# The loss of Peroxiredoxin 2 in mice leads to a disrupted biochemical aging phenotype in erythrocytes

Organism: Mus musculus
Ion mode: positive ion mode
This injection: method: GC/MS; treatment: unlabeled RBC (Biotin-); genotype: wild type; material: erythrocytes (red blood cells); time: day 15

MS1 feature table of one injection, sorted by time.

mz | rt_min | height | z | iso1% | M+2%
146.4 | 8.81 | 1.0e5 | - | - | -
127.4 | 8.82 | 1.4e5 | - | - | -
132.6 | 8.82 | 9.2e4 | - | - | -
133.2 | 8.82 | 9.2e4 | - | - | -
258.2 | 8.82 | 5.8e4 | - | - | -
74.1 | 8.82 | 2.7e5 | - | - | -
72.1 | 8.82 | 2.6e5 | - | - | -
230.1 | 8.82 | 1.9e5 | - | - | -
148.1 | 8.82 | 1.7e5 | - | - | -
149.1 | 8.82 | 1.7e5 | - | - | -
56.1 | 8.82 | 1.5e5 | - | - | -
218.2 | 8.82 | 1.5e5 | - | - | -
348.3 | 8.82 | 1.4e5 | 1 | 38 | -
84.0 | 8.82 | 1.4e5 | - | - | -
129.1 | 8.82 | 1.3e5 | - | - | -
100.0 | 8.82 | 1.3e5 | - | - | -
244.6 | 8.82 | 1.3e5 | - | - | -
130.2 | 8.82 | 1.1e5 | - | - | -
114.1 | 8.82 | 8.9e4 | - | - | -
204.3 | 8.82 | 8.4e4 | - | - | -
145.8 | 8.82 | 8.3e4 | - | - | -
76.1 | 8.82 | 8.2e4 | - | - | -
59.1 | 8.82 | 8.0e4 | - | - | -
145.3 | 8.82 | 6.0e4 | - | - | -
231.1 | 8.82 | 5.8e4 | - | - | -
131.0 | 8.83 | 1.2e5 | - | - | -
221.1 | 8.84 | 1.1e5 | - | - | -
206.3 | 8.85 | 1.0e5 | - | - | -
257.2 | 8.86 | 9.4e4 | - | - | -
133.1 | 8.86 | 8.9e4 | - | - | -
188.1 | 8.87 | 1.3e5 | 1 | 23 | -
96.2 | 8.88 | 8.7e4 | - | - | -
149.1 | 8.88 | 7.1e4 | - | - | -
206.6 | 8.89 | 2.2e5 | - | - | -
72.4 | 8.89 | 1.2e5 | - | - | -
68.7 | 8.89 | 6.8e4 | - | - | -
281.1 | 8.90 | 1.5e5 | - | - | -
221.2 | 8.91 | 1.6e5 | - | - | -
281.4 | 8.91 | 6.7e4 | - | - | -
75.0 | 8.91 | 2.0e5 | - | - | -
355.1 | 8.91 | 1.3e5 | - | - | -
66.1 | 8.92 | 6.0e4 | - | - | -
209.1 | 8.92 | 7.4e4 | - | - | -
96.1 | 8.94 | 7.5e4 | - | - | -
208.1 | 8.94 | 1.7e5 | - | - | -
69.0 | 8.94 | 7.3e4 | - | - | -
206.2 | 8.94 | 6.6e4 | - | - | -
221.2 | 8.97 | 5.8e4 | - | - | -
205.6 | 8.99 | 6.9e4 | - | - | -
211.1 | 9.00 | 8.7e4 | - | - | -
209.2 | 9.01 | 1.2e5 | - | - | -
281.1 | 9.02 | 1.1e5 | - | - | -
74.4 | 9.03 | 1.3e5 | - | - | -
96.1 | 9.06 | 8.1e4 | - | - | -
149.1 | 9.06 | 7.6e4 | - | - | -
74.2 | 9.07 | 9.5e4 | - | - | -
117.1 | 9.07 | 6.8e4 | - | - | -
299.1 | 9.08 | 2.0e5 | - | - | -
449.8 | 9.08 | 1.2e5 | - | - | -
193.0 | 9.08 | 9.1e4 | - | - | -
209.1 | 9.08 | 7.4e4 | - | - | -
95.5 | 9.08 | 6.1e4 | - | - | -
76.6 | 9.08 | 5.9e4 | - | - | -
300.2 | 9.08 | 1.1e5 | 1 | 26 | -
133.0 | 9.08 | 1.1e5 | - | - | -
206.2 | 9.08 | 8.6e4 | - | - | -
192.2 | 9.08 | 7.2e4 | - | - | -
59.0 | 9.08 | 6.3e4 | - | - | -
72.2 | 9.09 | 7.9e4 | - | - | -
146.2 | 9.11 | 7.5e4 | - | - | -
76.1 | 9.11 | 7.5e4 | - | - | -
191.1 | 9.11 | 8.1e4 | - | - | -
206.3 | 9.11 | 7.4e4 | - | - | -
149.1 | 9.12 | 8.4e4 | - | - | -
96.0 | 9.12 | 5.8e4 | - | - | -
281.2 | 9.16 | 1.0e5 | - | - | -
231.1 | 9.16 | 8.5e4 | - | - | -
132.5 | 9.16 | 6.3e4 | - | - | -
116.1 | 9.16 | 1.1e5 | - | - | -
100.1 | 9.16 | 6.3e4 | - | - | -
96.1 | 9.17 | 8.1e4 | - | - | -
206.5 | 9.17 | 7.3e4 | - | - | -
191.1 | 9.18 | 7.9e4 | - | - | -
72.1 | 9.19 | 6.9e4 | - | - | -
96.3 | 9.22 | 6.0e4 | - | - | -
74.1 | 9.23 | 8.6e4 | - | - | -
72.3 | 9.23 | 6.3e4 | - | - | -
206.4 | 9.24 | 9.0e4 | - | - | -
148.1 | 9.24 | 7.5e4 | - | - | -
76.2 | 9.27 | 7.3e4 | - | - | -
281.1 | 9.28 | 1.2e5 | - | - | -
209.2 | 9.28 | 7.7e4 | - | - | -
104.3 | 9.29 | 1.1e5 | - | - | -
133.1 | 9.29 | 2.6e5 | - | - | -
57.2 | 9.29 | 2.4e5 | - | - | -
105.1 | 9.29 | 2.4e5 | - | - | -
78.0 | 9.29 | 2.1e5 | - | - | -
119.1 | 9.29 | 1.2e5 | - | - | -
117.2 | 9.29 | 8.7e4 | - | - | -
56.2 | 9.29 | 8.1e4 | - | - | -
